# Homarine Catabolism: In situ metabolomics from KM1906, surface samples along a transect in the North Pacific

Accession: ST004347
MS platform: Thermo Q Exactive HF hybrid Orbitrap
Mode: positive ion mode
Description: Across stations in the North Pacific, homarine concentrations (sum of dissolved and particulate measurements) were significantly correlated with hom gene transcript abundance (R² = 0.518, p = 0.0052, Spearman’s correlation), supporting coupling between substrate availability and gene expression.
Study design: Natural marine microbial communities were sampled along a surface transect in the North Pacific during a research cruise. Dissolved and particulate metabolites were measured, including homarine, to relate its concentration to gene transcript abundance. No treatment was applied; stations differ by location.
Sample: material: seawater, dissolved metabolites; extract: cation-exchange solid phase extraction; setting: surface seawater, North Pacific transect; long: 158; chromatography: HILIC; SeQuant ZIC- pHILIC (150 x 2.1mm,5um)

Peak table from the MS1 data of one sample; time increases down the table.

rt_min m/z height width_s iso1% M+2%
20.64 175.054 2.0e4 59 - -
20.64 258.917 1.6e4 22 - -
20.64 333.056 1.6e4 19 - -
20.65 536.864 4.0e4 56 - -
20.65 86.097 2.6e4 10 - -
20.65 522.825 1.9e4 20 - -
20.65 265.177 1.7e4 40 - -
20.65 144.081 1.7e4 11 - -
20.67 213.078 1.9e4 31 - -
20.67 185.117 1.6e4 8 - -
20.67 108.045 1.6e4 21 - -
20.68 346.883 1.6e4 21 - -
20.70 343.896 1.7e4 43 - -
20.72 261.144 2.1e4 74 - -
20.72 104.107 1.9e4 42 - -
20.72 101.080 1.8e4 74 - -
20.72 213.282 1.8e4 9 - -
20.73 125.082 1.8e4 72 - -
20.73 169.980 1.8e4 7 - -
20.73 128.144 1.5e4 16 - -
20.75 199.054 2.6e4 104 - -
20.75 91.030 1.7e4 23 - -
20.75 98.061 1.6e4 70 - -
20.76 255.116 1.7e4 14 - -
20.78 374.904 7.0e4 113 - -
20.78 136.076 1.9e4 15 - -
20.78 298.910 1.8e4 63 - -
20.78 380.859 1.7e4 29 - -
20.78 171.102 1.5e4 16 - -
20.79 242.908 5.0e4 152 - -
20.79 166.065 2.9e4 13 - -
20.79 340.268 2.3e4 84 - -
20.79 322.868 1.8e4 42 - -
20.79 246.923 1.5e4 79 - -
20.82 240.919 6.5e4 170 - -
20.84 141.051 6.1e4 7 - -
20.84 302.882 1.7e4 29 - -
20.84 180.904 1.7e4 37 - -
20.84 202.144 1.6e4 24 - -
20.86 246.099 2.3e4 65 - -
20.86 110.061 2.0e4 7 - -
20.86 124.044 1.6e4 25 - -
20.86 289.249 1.5e4 28 - -
20.86 202.109 1.5e4 8 - -
20.89 300.885 6.7e4 149 - -
20.90 141.051 5.8e4 5 - -
20.90 143.107 1.7e4 12 - -
20.90 183.102 1.6e4 16 - -
20.92 94.046 2.4e4 10 - -
20.92 274.944 1.8e4 114 - -
20.92 188.948 1.8e4 57 - -
20.92 187.126 1.7e4 110 - -
20.92 298.902 1.6e4 12 - -
20.93 115.051 1.9e4 73 - -
20.93 420.332 1.8e4 96 - -
20.93 216.160 1.7e4 22 - -
20.93 182.027 1.6e4 7 - -
20.95 230.085 5.5e4 19 - -
20.95 164.921 5.1e4 204 - -
20.95 160.023 3.4e4 62 - -
20.95 117.066 2.8e4 5 - -
20.95 204.913 2.3e4 76 - -
20.95 212.165 2.2e4 48 - -
20.95 100.040 2.2e4 43 - -
20.95 73.077 2.0e4 4 - -
20.95 198.185 2.0e4 120 - -
20.95 236.898 1.9e4 108 - -
20.95 184.889 1.9e4 44 - -
20.95 260.881 1.8e4 38 - -
20.95 423.869 1.7e4 10 - -
20.95 157.123 1.7e4 14 - -
20.95 232.114 1.7e4 57 - -
20.96 438.843 4.7e4 85 - -
20.96 169.122 2.6e4 78 - -
20.96 213.282 2.2e4 20 - -
20.96 188.942 2.1e4 69 - -
20.96 506.853 1.8e4 112 - -
20.96 214.902 1.8e4 21 - -
20.98 77.039 4.7e4 37 - -
20.98 244.933 2.5e4 19 - -
20.98 178.903 2.3e4 26 - -
20.98 186.186 2.0e4 124 - -
20.98 620.846 1.9e4 60 - -
20.98 171.960 1.6e4 16 - -
21.00 219.983 2.3e4 92 - -
21.00 233.968 2.3e4 99 - -
21.00 67.042 1.7e4 38 - -
21.00 87.067 1.5e4 21 - -
21.01 522.825 2.1e4 32 - -
21.01 61.049 1.5e4 12 - -
21.03 354.994 1.9e4 91 - -
21.03 211.097 1.5e4 19 - -
21.03 111.081 1.5e4 8 - -
21.04 136.950 7.0e4 14 - -
21.04 264.890 2.3e4 51 - -
21.06 141.051 6.6e4 20 - -
21.06 240.143 1.7e4 13 - -
21.06 260.913 1.6e4 9 - -
21.06 111.040 1.5e4 6 - -
21.07 460.824 1.6e4 8 - -
21.07 91.030 1.6e4 12 - -
21.09 266.915 2.2e4 54 - -
21.09 228.105 1.6e4 59 - -
21.11 233.122 1.6e4 10 - -
21.12 280.911 1.7e4 82 - -
21.14 297.960 5.2e4 135 - -
21.14 218.896 3.6e4 42 - -
21.14 113.060 1.5e4 18 - -
21.15 414.837 2.0e4 14 - -
21.15 151.097 1.6e4 23 - -
21.18 198.001 3.4e4 81 - -
21.18 213.078 1.7e4 10 - -
21.18 258.882 1.6e4 19 - -
21.18 209.154 1.5e4 37 - -
21.20 336.860 4.1e4 13 - -
21.20 82.014 1.6e4 33 - -
21.20 346.883 1.5e4 26 - -
21.22 320.857 2.5e4 23 - -
21.22 102.034 1.5e4 6 - -
21.23 378.875 2.3e4 73 - -
21.23 261.917 1.9e4 11 - -
21.23 337.860 1.8e4 13 - -
21.23 174.001 1.7e4 8 - -
21.25 185.941 4.4e4 14 - -
21.25 492.325 1.6e4 22 - -
21.25 91.030 1.5e4 15 - -
21.26 183.940 3.7e4 19 - -
21.26 220.898 3.3e4 20 - -
21.26 182.940 2.6e4 14 - -
21.26 436.820 2.3e4 15 - -
21.26 440.876 2.3e4 64 - -
21.26 300.943 1.8e4 11 - -
21.28 226.967 2.0e4 15 - -
21.28 338.860 1.9e4 15 - -
21.28 224.966 1.8e4 16 - -
21.28 125.096 1.6e4 29 - -
21.29 222.966 4.5e4 21 - -
21.29 280.864 3.9e4 20 - -
21.29 77.039 3.8e4 26 - -
21.29 358.842 3.3e4 19 - -
21.29 73.040 1.9e4 57 - -
21.31 259.916 4.2e4 18 - -
21.32 131.163 1.7e4 22 - -
21.36 544.807 1.7e4 20 - -
21.36 227.605 1.6e4 18 - -
21.37 228.910 2.2e4 48 - -
21.37 175.054 2.2e4 26 - -
21.37 84.058 1.7e4 40 - -
21.37 239.128 1.6e4 21 - -
21.39 246.099 2.5e4 58 - -
21.39 249.185 1.6e4 12 - -
21.39 386.829 1.6e4 22 - -
21.40 158.118 1.8e4 22 - -
21.40 108.081 1.7e4 29 - -
21.40 502.839 1.7e4 10 - -
21.40 159.158 1.5e4 14 - -
21.42 246.923 2.0e4 12 - -
21.42 94.046 1.9e4 22 - -
21.42 160.902 1.8e4 53 - -
21.43 141.091 2.2e4 7 - -
21.43 340.916 1.7e4 50 - -
21.43 111.081 1.6e4 30 - -
21.45 111.040 1.9e4 15 - -
21.45 390.831 1.8e4 27 - -
21.46 444.849 1.7e4 13 - -
21.48 270.885 2.4e4 11 - -
21.48 253.924 1.8e4 6 - -
21.48 524.814 1.8e4 12 - -
21.48 143.107 1.7e4 27 - -
21.48 604.849 1.7e4 14 - -
21.48 692.824 1.5e4 9 - -
21.49 73.040 1.7e4 15 - -
21.49 284.197 1.5e4 26 - -
21.51 230.175 1.5e4 15 - -
21.53 124.041 2.5e4 11 - -
21.53 204.923 2.3e4 67 - -
21.56 720.775 2.0e4 22 - -
21.56 227.607 1.9e4 11 - -
21.56 113.060 1.7e4 15 - -
21.57 601.847 2.9e4 7 - -
21.57 319.904 1.6e4 13 - -
21.59 319.895 1.8e4 20 - -
21.60 418.847 1.9e4 16 - -
21.60 232.114 1.9e4 33 - -
21.60 216.160 1.7e4 37 - -
21.60 354.994 1.7e4 22 - -
21.60 355.369 1.7e4 32 - -
21.60 174.113 1.6e4 79 - -
21.60 158.118 1.5e4 6 - -
21.60 102.014 1.5e4 11 - -
21.60 102.055 1.5e4 14 - -
21.62 115.076 1.8e4 106 - -
21.62 584.841 1.6e4 14 - -
21.63 611.869 2.0e4 12 - -
21.63 109.076 1.6e4 57 - -
21.65 139.112 1.8e4 7 - -
21.65 525.851 1.5e4 17 - -
21.67 214.902 1.6e4 29 - -
21.67 670.802 1.6e4 20 - -
21.67 262.889 1.5e4 21 - -
